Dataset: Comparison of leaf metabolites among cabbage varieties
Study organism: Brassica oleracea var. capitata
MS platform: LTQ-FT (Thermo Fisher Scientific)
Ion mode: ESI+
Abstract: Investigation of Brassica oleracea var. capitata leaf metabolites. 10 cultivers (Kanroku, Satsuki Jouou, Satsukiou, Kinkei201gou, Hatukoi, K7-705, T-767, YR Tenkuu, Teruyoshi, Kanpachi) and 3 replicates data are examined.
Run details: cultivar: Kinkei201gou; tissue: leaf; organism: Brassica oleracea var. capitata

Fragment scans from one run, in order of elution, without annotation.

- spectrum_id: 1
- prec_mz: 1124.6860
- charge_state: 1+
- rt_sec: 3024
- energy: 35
863.5992;22
994.6143;84
995.6282;55
1037.6382;31
1038.7241;37
1065.6968;1000
1066.6262;927
1095.6528;37
1096.6252;37
1105.7029;225
1106.6765;228
END

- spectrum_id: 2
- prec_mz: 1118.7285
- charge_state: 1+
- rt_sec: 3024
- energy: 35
473.2062;163
538.3242;239
539.5452;70
588.1456;164
602.4570;248
603.4115;138
664.2332;109
719.5295;239
723.6407;62
736.6224;361
769.4973;87
827.3997;280
828.5522;106
836.8075;138
842.7256;181
845.3530;183
876.7451;126
877.4042;356
896.2894;148
908.4873;71
910.4600;131
912.5404;334
946.8392;204
948.6433;103
962.5450;922
964.6364;210
976.3545;287
987.4539;61
1006.6824;62
1007.4846;249
1008.6377;1000
1013.5546;81
1089.1934;105
1090.0720;275
1091.8494;801
1101.5281;172
END

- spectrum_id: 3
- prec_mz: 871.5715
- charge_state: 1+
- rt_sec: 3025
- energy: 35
533.3043;689
561.3981;27
592.4177;285
593.3132;1000
END

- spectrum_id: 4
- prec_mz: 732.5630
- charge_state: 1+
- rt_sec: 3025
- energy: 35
552.3964;121
570.4413;1000
620.4830;55
END

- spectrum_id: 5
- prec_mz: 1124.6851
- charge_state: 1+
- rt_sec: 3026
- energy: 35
994.5806;76
995.6501;52
1037.6342;37
1038.6694;34
1065.7028;1000
1066.6404;841
1095.7078;38
1096.7542;33
1105.6580;217
1106.6688;219
END

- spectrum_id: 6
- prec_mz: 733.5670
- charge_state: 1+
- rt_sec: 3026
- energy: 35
415.2041;23
553.4675;100
570.3712;259
571.4769;1000
599.6373;47
621.4744;624
687.7680;35
700.9995;42
715.5168;82
END

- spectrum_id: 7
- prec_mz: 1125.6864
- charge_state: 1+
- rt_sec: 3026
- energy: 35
864.5842;21
995.6575;49
996.6660;57
1038.7935;35
1039.6752;31
1066.6234;1000
1067.6360;797
1096.7117;30
1097.7866;35
1106.6821;210
1107.6970;223
END

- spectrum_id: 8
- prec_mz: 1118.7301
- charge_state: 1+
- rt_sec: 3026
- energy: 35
445.2581;83
496.6624;95
508.3940;117
529.4167;153
586.4736;89
610.7463;80
636.7528;91
654.4678;58
659.5650;73
686.4803;93
745.2899;56
762.5643;145
763.6462;337
779.6208;142
795.9166;58
799.8170;61
803.6047;54
877.4705;173
895.8574;57
910.6046;256
911.6534;88
920.7601;198
957.5184;173
961.6997;173
962.4321;62
975.5419;66
987.7893;111
1004.7150;109
1007.5616;64
1021.6996;116
1023.9452;57
1061.2621;74
1075.7490;262
1088.8271;147
1089.7565;265
1091.6239;1000
END

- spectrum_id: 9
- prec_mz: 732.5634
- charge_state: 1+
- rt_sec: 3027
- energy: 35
552.4649;93
570.3651;1000
619.3019;33
620.3759;46
714.5020;21
END

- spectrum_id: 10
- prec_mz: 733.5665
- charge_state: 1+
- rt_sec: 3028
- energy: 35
357.2677;37
362.4376;27
388.9773;38
473.6815;20
507.0684;21
521.1752;39
552.5334;51
553.3342;207
570.7738;306
571.5091;1000
592.5878;38
599.6110;47
611.8272;61
621.3500;860
623.3522;49
635.4865;25
641.3097;23
657.3555;37
658.8447;79
715.7806;115
END

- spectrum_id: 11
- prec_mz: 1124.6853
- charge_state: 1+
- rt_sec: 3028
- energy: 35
863.4351;28
994.5562;74
995.5929;64
1037.6831;29
1038.6658;35
1065.6469;1000
1066.6270;903
1095.6040;34
1096.6997;46
1105.6697;232
1106.6395;241
END

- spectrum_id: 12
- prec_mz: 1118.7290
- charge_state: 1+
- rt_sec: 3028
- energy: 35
532.0084;165
570.3627;118
645.6400;188
655.5118;199
672.6990;122
685.2058;243
714.3776;111
722.1346;120
729.5234;248
736.4785;205
763.2154;169
785.6191;166
795.7795;118
818.0339;115
833.5126;140
875.1823;151
877.4329;438
891.9835;104
897.7938;116
900.2898;173
910.5295;907
912.5377;155
936.3234;136
948.4669;151
954.6281;170
961.4775;120
962.4604;316
971.4729;158
987.9268;188
990.7804;181
1008.5845;759
1028.9061;233
1074.5090;207
1075.6265;150
1089.5797;716
1091.8318;1000
END

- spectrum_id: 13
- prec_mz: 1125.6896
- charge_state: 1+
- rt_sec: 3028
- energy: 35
995.5793;90
996.5742;75
1038.5615;35
1039.7275;42
1065.9565;117
1066.6948;1000
1067.6414;977
1096.6572;45
1097.7053;42
1106.6219;217
1107.6516;284
END

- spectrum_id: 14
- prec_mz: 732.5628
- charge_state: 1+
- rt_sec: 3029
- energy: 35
552.5297;91
570.3749;1000
619.3922;26
620.5038;46
714.4358;26
END

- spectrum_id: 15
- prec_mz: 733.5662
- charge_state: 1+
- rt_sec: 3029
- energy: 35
291.2447;36
451.4760;21
455.4229;72
474.4465;22
485.3723;22
492.4604;29
520.4355;77
535.7141;23
553.5418;126
570.2701;229
571.3625;1000
592.3826;31
603.5161;51
619.4116;61
621.4052;962
635.7111;20
645.0365;72
679.7258;73
687.3870;45
715.5632;233
END

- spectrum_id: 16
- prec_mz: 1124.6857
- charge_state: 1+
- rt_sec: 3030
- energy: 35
863.5227;20
994.6650;51
995.6541;62
1038.6138;26
1065.6393;574
1066.6232;1000
1096.7117;31
1105.6743;130
1106.6406;281
END

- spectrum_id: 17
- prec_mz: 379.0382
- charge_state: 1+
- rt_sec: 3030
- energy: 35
310.0104;316
310.9676;1000
END

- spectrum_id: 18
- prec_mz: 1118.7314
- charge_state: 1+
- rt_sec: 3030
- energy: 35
586.2043;142
597.3767;80
600.1262;131
602.1316;141
636.4510;41
654.7010;84
696.4818;76
723.1771;39
734.1337;45
779.6304;84
783.2100;51
793.5662;68
799.7111;137
876.2415;87
877.5540;97
879.8347;149
896.7333;95
913.9246;138
930.4427;52
943.3823;45
948.7656;115
962.7352;207
964.4756;50
990.7076;41
1005.9780;127
1006.7402;65
1008.6469;242
1014.1788;36
1034.4680;86
1061.6724;144
1062.7754;57
1075.1362;109
1090.3750;90
1091.6589;1000
1100.7325;69
1101.9480;156
END

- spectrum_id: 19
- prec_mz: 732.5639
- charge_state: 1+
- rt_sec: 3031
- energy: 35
552.4267;89
569.8843;91
570.5036;1000
619.3644;35
620.3690;58
END

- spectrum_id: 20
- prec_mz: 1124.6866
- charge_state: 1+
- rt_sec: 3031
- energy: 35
863.5348;23
994.5460;70
995.6331;73
1037.7627;36
1038.6886;33
1065.6970;896
1066.6525;1000
1095.6448;34
1096.7533;39
1105.6340;196
1106.6304;277
END

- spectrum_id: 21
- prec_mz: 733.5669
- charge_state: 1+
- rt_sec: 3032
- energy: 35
371.4143;42
451.1578;40
455.4570;30
469.1592;25
539.3628;21
553.3758;146
570.3049;143
571.3694;685
599.2687;132
612.1353;33
621.5102;1000
632.8067;30
635.5891;21
674.4756;24
681.5462;28
701.4101;40
713.9855;45
715.3873;115
END

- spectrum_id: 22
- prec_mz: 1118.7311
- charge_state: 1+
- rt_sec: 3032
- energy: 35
377.1500;144
408.3774;52
501.2954;92
569.4463;48
667.1802;70
668.5580;105
706.3293;99
726.1435;105
736.6373;78
779.6333;63
801.7985;140
817.3862;111
819.4592;61
833.5859;64
895.3983;51
897.6969;71
906.8210;105
910.5010;47
912.3361;100
916.1292;100
918.5824;128
919.6229;90
932.8291;77
937.5747;108
942.3667;55
954.7335;98
961.6022;57
962.6099;374
964.7010;234
994.5754;53
1008.4207;196
1033.6614;98
1034.8024;142
1075.4658;111
1090.0476;188
1091.6445;1000
END

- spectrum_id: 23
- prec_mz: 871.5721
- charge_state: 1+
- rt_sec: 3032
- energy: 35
533.3276;621
592.3961;261
593.3442;1000
END

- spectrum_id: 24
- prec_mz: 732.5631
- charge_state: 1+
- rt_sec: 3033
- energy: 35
552.4446;74
570.3317;1000
619.4121;32
620.4872;41
END

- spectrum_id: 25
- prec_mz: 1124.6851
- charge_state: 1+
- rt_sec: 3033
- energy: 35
863.5417;28
994.5773;72
995.6313;62
1037.6565;33
1038.6288;32
1065.6875;1000
1066.6382;860
1095.6787;27
1096.7780;27
1105.6523;227
1106.6440;209
END

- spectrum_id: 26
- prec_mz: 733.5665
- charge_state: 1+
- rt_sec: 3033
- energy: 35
250.8493;29
453.2523;22
454.3781;31
455.5176;41
457.2202;36
491.1470;35
519.1945;21
520.5023;62
521.4324;53
535.5885;28
544.6944;24
552.2803;26
553.6092;181
570.3841;109
571.3863;1000
575.2448;50
599.4537;75
621.4583;920
639.4910;40
706.4427;40
715.3951;117
END

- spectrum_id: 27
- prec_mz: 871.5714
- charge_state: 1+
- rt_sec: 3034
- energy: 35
533.2799;593
592.3185;209
593.3260;1000
END

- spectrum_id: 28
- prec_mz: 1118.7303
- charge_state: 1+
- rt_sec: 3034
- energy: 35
515.7488;141
651.1631;50
652.2822;43
678.7275;106
694.1442;42
702.6626;68
736.4674;91
749.2269;163
769.0574;45
799.6022;55
806.2690;93
852.7954;82
860.4097;44
863.4316;37
877.8795;40
893.6759;52
898.5725;41
902.5448;56
906.1558;33
909.2603;160
910.5723;71
951.6172;33
962.4750;389
971.7831;43
981.1769;44
990.8218;39
991.6730;56
1005.7717;61
1008.6575;139
1021.7454;45
1027.2861;37
1063.3945;83
1076.1141;36
1089.6147;93
1090.4773;66
1091.7434;1000
END

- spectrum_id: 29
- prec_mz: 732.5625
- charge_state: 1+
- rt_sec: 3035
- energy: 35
552.3957;77
570.3440;1000
619.3939;51
620.3992;63
714.4034;45
END

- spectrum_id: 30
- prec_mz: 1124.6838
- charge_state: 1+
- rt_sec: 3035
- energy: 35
863.4401;25
994.6128;79
995.6340;61
1037.6892;38
1038.6987;40
1065.6635;1000
1066.6538;984
1095.6229;33
1096.6860;39
1105.7034;229
1106.6367;240
END

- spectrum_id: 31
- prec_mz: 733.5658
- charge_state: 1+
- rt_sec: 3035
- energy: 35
335.6809;21
455.2765;112
520.7728;67
522.5267;35
523.4279;25
535.6829;55
553.6324;49
570.2865;48
571.4087;688
588.2612;37
599.4776;26
612.4328;33
621.5170;1000
630.8281;28
652.5096;25
673.3581;27
715.8147;158
716.4819;41
END

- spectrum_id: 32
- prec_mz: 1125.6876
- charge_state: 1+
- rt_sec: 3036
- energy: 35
995.6179;65
996.7051;41
1038.6893;26
1066.6162;1000
1067.6235;579
1096.6338;36
1097.6401;22
1106.6492;221
1107.6709;169
END

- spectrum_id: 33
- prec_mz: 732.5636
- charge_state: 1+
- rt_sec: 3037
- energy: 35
519.5436;20
520.4037;28
552.4579;114
569.8890;116
570.5043;1000
619.7210;27
620.4537;88
714.6401;30
END

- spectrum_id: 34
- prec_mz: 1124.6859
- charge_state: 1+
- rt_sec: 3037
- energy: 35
863.4580;30
994.5817;62
995.6077;62
1037.7153;33
1038.7058;39
1065.6331;961
1066.6250;1000
1095.6230;47
1096.6338;34
1105.6726;222
1106.6493;245
END

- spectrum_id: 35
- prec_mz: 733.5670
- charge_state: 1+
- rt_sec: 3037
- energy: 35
451.2617;24
453.1981;73
454.2467;30
455.2379;64
480.3416;32
508.1838;22
521.5040;31
553.4805;85
570.3640;209
571.4759;884
575.3989;23
592.7169;33
593.3891;38
599.3895;120
621.5302;1000
635.3765;24
669.5255;29
673.4050;64
691.5297;40
715.5054;165
716.3320;27
END

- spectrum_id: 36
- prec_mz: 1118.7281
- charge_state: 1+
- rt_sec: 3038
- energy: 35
366.2957;175
447.3270;108
476.1877;193
496.6022;279
548.5554;198
602.7029;152
653.5338;278
722.3716;197
739.3380;116
745.6133;92
749.2968;81
779.8011;75
785.4988;144
799.5440;162
816.7086;124
859.4579;224
877.4316;528
878.3989;94
909.6594;248
920.4749;275
923.5571;192
930.5837;189
946.8711;101
970.1285;160
985.6014;110
1005.6351;75
1008.6820;1000
1013.8101;420
1021.8365;318
1044.9436;316
1072.7004;330
1074.7252;383
1075.6758;480
1089.5872;306
1091.2078;328
1091.8365;417
END

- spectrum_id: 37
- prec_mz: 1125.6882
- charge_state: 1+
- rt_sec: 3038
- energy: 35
864.5372;24
995.6500;63
996.5470;59
1038.6426;27
1039.6721;37
1065.5935;47
1066.6864;926
1067.6207;1000
1096.6693;49
1097.6837;32
1106.5967;213
1107.6338;261
END

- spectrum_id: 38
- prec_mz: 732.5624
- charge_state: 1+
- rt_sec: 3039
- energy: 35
519.2659;21
520.3472;38
552.5883;96
570.4251;1000
619.2191;37
620.4576;73
714.4120;27
END

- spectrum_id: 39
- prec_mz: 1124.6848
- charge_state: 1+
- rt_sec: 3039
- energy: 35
863.4861;30
864.4955;21
898.6753;22
994.5820;75
995.5645;68
1037.6560;50
1038.6279;35
1065.6699;1000
1066.6409;967
1095.5958;36
1096.6628;35
1105.6328;212
1106.6388;246
END

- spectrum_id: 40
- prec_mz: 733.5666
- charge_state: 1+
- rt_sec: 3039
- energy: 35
289.3347;40
439.4185;27
453.2915;96
454.4467;84
487.3608;29
520.3209;78
521.5069;50
535.5156;38
547.1475;33
553.4182;126
570.6982;250
571.4409;660
597.5602;45
599.5616;47
610.4748;22
619.3949;32
620.7886;31
621.5582;1000
635.8640;48
701.2417;36
715.4984;48
END
